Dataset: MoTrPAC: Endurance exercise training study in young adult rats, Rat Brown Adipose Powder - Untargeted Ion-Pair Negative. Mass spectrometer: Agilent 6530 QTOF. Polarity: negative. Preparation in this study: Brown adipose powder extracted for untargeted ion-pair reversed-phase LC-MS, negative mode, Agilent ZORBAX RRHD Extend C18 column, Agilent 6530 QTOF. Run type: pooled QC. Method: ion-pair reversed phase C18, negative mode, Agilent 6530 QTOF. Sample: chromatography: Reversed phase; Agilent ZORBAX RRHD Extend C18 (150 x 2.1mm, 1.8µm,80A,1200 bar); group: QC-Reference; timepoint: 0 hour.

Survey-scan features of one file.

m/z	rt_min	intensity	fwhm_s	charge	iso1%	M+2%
355.041	5.56	3.3e3	6	-	-	-
573.968	5.56	2.3e3	9	-	-	-
492.954	5.56	2.1e3	8	-	-	-
118.925	5.57	5.4e3	58	-	-	-
372.964	5.57	5.0e3	5	-	-	-
504.934	5.57	3.7e3	50	-	-	-
241.083	5.57	3.5e3	5	-	-	-
586.934	5.57	2.6e3	46	-	-	-
453.009	5.57	2.5e3	5	-	-	-
467.971	5.57	2.1e3	4	-	-	-
472.970	5.57	2.1e3	32	-	-	-
489.913	5.57	2.1e3	15	-	-	-
371.007	5.57	2.1e3	4	-	-	-
258.985	5.57	1.9e3	4	-	-	-
318.997	5.59	2.0e3	7	-	-	-
505.935	5.59	2.0e3	63	-	-	-
230.870	5.59	2.0e3	51	-	-	-
362.291	5.61	4.9e3	5	-	-	-
485.033	5.61	3.8e3	7	-	-	-
390.968	5.61	3.1e3	25	-	-	-
434.947	5.61	2.9e3	13	-	-	-
373.991	5.61	2.9e3	86	-	-	-
156.945	5.61	2.3e3	15	-	-	-
527.919	5.61	2.3e3	7	-	-	-
432.952	5.61	2.1e3	24	-	-	-
307.931	5.61	2.0e3	37	-	-	-
450.917	5.61	1.9e3	15	-	-	-
433.178	5.62	3.5e3	6	-	-	-
363.922	5.62	2.7e3	54	-	-	-
391.166	5.62	2.2e3	4	-	-	-
486.034	5.62	2.0e3	4	-	-	-
327.955	5.62	1.9e3	68	-	-	-
232.976	5.64	7.3e3	40	-	-	-
258.865	5.64	3.7e3	8	-	-	-
1023.978	5.66	7.0e3	4	-	-	-
982.998	5.66	6.6e3	4	-	-	-
201.958	5.66	5.6e3	16	-	-	-
748.125	5.66	3.8e3	6	-	-	-
1062.019	5.66	3.8e3	4	-	-	-
292.992	5.66	2.9e3	79	-	-	-
103.921	5.66	2.8e3	23	-	-	-
406.097	5.66	2.7e3	5	-	-	-
377.005	5.66	2.5e3	6	-	-	-
366.924	5.66	2.4e3	46	-	-	-
99.009	5.66	2.3e3	9	-	-	-
593.949	5.66	1.9e3	17	-	-	-
115.921	5.67	5.6e3	29	-	-	-
730.202	5.67	4.4e3	6	-	-	-
370.953	5.67	3.3e3	8	-	-	-
112.988	5.67	3.0e3	6	-	-	-
449.974	5.67	2.9e3	13	-	-	-
317.970	5.67	2.4e3	7	-	-	-
479.916	5.67	2.3e3	11	-	-	-
545.934	5.67	1.9e3	7	-	-	-
435.961	5.69	7.4e3	6	-	-	-
142.998	5.69	6.2e3	6	-	-	-
363.974	5.69	4.7e3	8	-	-	-
347.025	5.69	4.7e3	5	-	-	-
303.952	5.69	4.5e3	8	-	-	-
117.929	5.69	3.2e3	36	-	-	-
270.977	5.69	2.6e3	5	-	-	-
413.001	5.69	2.4e3	7	-	-	-
399.938	5.69	2.4e3	8	-	-	-
417.948	5.69	2.3e3	5	-	-	-
452.956	5.69	2.1e3	6	-	-	-
587.934	5.69	2.1e3	14	-	-	-
385.956	5.69	2.1e3	6	-	-	-
352.979	5.69	2.0e3	8	-	-	-
337.015	5.69	1.9e3	5	-	-	-
132.924	5.71	8.6e3	23	-	-	-
511.028	5.71	5.9e3	4	-	-	-
496.026	5.71	4.4e3	5	-	-	-
288.950	5.71	3.7e3	7	-	-	-
129.020	5.71	3.7e3	7	-	-	-
380.030	5.71	3.6e3	6	-	-	-
399.028	5.71	3.6e3	6	-	-	-
475.009	5.71	3.5e3	6	-	-	-
302.067	5.71	3.4e3	4	-	-	-
493.018	5.71	3.0e3	5	-	-	-
349.012	5.71	3.0e3	5	-	-	-
521.046	5.71	2.7e3	5	-	-	-
464.032	5.71	2.6e3	7	-	-	-
445.977	5.71	2.6e3	10	-	-	-
436.952	5.71	2.6e3	30	-	-	-
330.999	5.71	2.5e3	9	-	-	-
521.962	5.71	2.5e3	9	1	43	-
181.012	5.71	2.3e3	7	-	-	-
498.019	5.71	2.3e3	4	-	-	-
561.915	5.71	2.1e3	13	-	-	-
479.954	5.71	2.1e3	4	-	-	-
510.970	5.71	1.9e3	5	-	-	-
100.934	5.72	4.5e3	12	-	-	-
434.987	5.72	2.6e3	4	-	-	-
397.033	5.72	2.0e3	5	-	-	-
514.958	5.72	2.0e3	19	-	-	-
416.985	5.74	2.1e3	5	-	-	-
498.986	5.74	2.0e3	13	-	-	-
451.950	5.76	2.6e3	21	-	-	-
209.964	5.76	2.3e3	62	-	-	-
497.982	5.77	2.4e3	59	-	-	-
573.966	5.77	2.3e3	7	-	-	-
409.961	5.79	2.3e3	21	-	-	-
394.955	5.79	2.1e3	16	-	-	-
533.951	5.79	2.0e3	12	-	-	-
251.974	5.81	5.8e3	57	-	-	-
422.932	5.81	4.5e3	48	-	-	-
318.977	5.81	2.1e3	13	-	-	-
211.960	5.82	4.1e3	11	-	-	-
306.084	5.82	2.4e3	5	-	-	-
227.922	5.82	2.3e3	12	-	-	-
321.964	5.85	2.5e3	6	-	-	-
102.977	5.87	8.7e3	15	-	-	-
61.990	5.87	4.8e3	5	-	-	-
263.994	5.87	4.5e3	39	-	-	-
119.918	5.87	2.3e3	5	-	-	-
159.944	5.87	2.1e3	4	-	-	-
235.979	5.87	2.1e3	9	-	-	-
308.099	5.89	6.2e3	6	-	-	-
119.036	5.89	4.9e3	5	-	-	-
131.945	5.89	3.0e3	19	-	-	-
982.992	5.89	2.0e3	7	-	-	-
245.044	5.90	8.0e3	5	-	-	-
362.291	5.90	2.8e3	7	-	-	-
131.928	5.90	2.4e3	8	-	-	-
632.205	5.94	3.1e3	4	1	26	-
196.895	5.95	6.5e3	6	-	-	-
639.766	5.95	6.0e3	3	-	-	-
443.813	5.95	5.2e3	3	-	-	-
541.789	5.95	4.9e3	4	-	-	-
129.020	5.95	3.0e3	9	-	-	-
316.035	5.95	2.9e3	6	-	-	-
290.946	5.95	2.7e3	5	-	-	-
228.945	5.95	2.3e3	12	-	-	-
526.825	5.97	7.6e3	5	-	-	-
624.802	5.97	6.7e3	4	-	-	-
759.724	5.97	4.2e3	4	-	-	-
582.069	5.97	4.2e3	4	-	-	-
618.160	5.97	3.9e3	3	-	-	-
390.902	5.97	3.8e3	3	-	-	-
147.030	5.97	3.8e3	6	-	-	-
446.821	5.97	3.2e3	5	-	-	-
209.031	5.97	3.1e3	10	-	-	-
343.995	5.97	2.7e3	4	-	-	-
680.043	5.97	2.4e3	4	-	-	-
1017.967	5.97	2.2e3	4	-	-	-
87.010	5.97	2.0e3	13	-	-	-
879.686	5.97	2.0e3	4	-	-	-
412.882	5.99	7.6e3	5	-	-	-
744.760	5.99	7.5e3	6	-	-	-
532.841	5.99	6.9e3	6	-	-	-
428.848	5.99	6.8e3	4	-	-	-
216.929	5.99	6.2e3	6	-	-	-
630.818	5.99	4.8e3	5	-	-	-
434.865	5.99	4.4e3	7	-	-	-
646.784	5.99	4.2e3	6	-	-	-
198.919	5.99	3.0e3	6	-	-	-
800.005	5.99	2.8e3	5	-	-	-
336.888	5.99	2.5e3	8	-	-	-
762.731	5.99	2.3e3	5	-	-	-
548.807	5.99	2.2e3	8	-	-	-
330.871	5.99	2.0e3	8	-	-	-
836.098	5.99	1.9e3	4	-	-	-
664.755	5.99	1.9e3	4	-	-	-
864.719	6.00	3.2e3	5	-	-	-
611.145	6.00	2.8e3	11	1	24	-
750.777	6.00	2.1e3	6	-	-	-
178.885	6.00	1.9e3	6	-	-	-
652.800	6.02	4.1e3	6	-	-	-
554.823	6.02	2.8e3	5	-	-	-
766.744	6.02	2.5e3	6	-	-	-
668.764	6.02	2.3e3	4	-	-	-
870.736	6.02	2.2e3	4	-	-	-
132.901	6.04	8.0e3	10	-	-	-
456.011	6.04	6.7e3	11	-	-	-
137.892	6.04	5.9e3	10	-	-	-
458.009	6.04	5.4e3	9	1	37	-
956.975	6.04	3.6e3	21	-	-	-
450.829	6.04	2.2e3	7	-	-	-
272.794	6.04	1.9e3	11	-	-	-
436.944	6.05	4.5e3	7	1	25	66
402.947	6.05	3.6e3	8	-	-	-
270.797	6.05	2.3e3	17	-	-	-
401.946	6.07	7.6e3	16	-	-	-
957.970	6.07	5.7e3	22	-	-	-
99.926	6.07	3.2e3	18	-	-	-
153.869	6.09	6.3e3	18	-	-	-
403.944	6.09	2.2e3	16	-	-	-
74.941	6.12	2.2e3	7	-	-	-
144.870	6.15	3.9e3	12	-	-	-
92.928	6.17	4.7e3	12	-	-	-
400.950	6.17	3.1e3	17	-	-	-
155.866	6.20	4.5e3	17	-	-	-
94.926	6.20	4.4e3	10	-	-	-
146.867	6.22	3.5e3	11	-	-	-
164.839	6.25	2.0e3	11	-	-	-
299.006	6.32	4.2e3	4	-	-	-
59.015	6.32	2.6e3	4	-	-	-
439.097	6.32	2.5e3	5	-	-	-
359.027	6.34	4.9e3	3	-	-	-
171.027	6.34	3.3e3	3	-	-	-
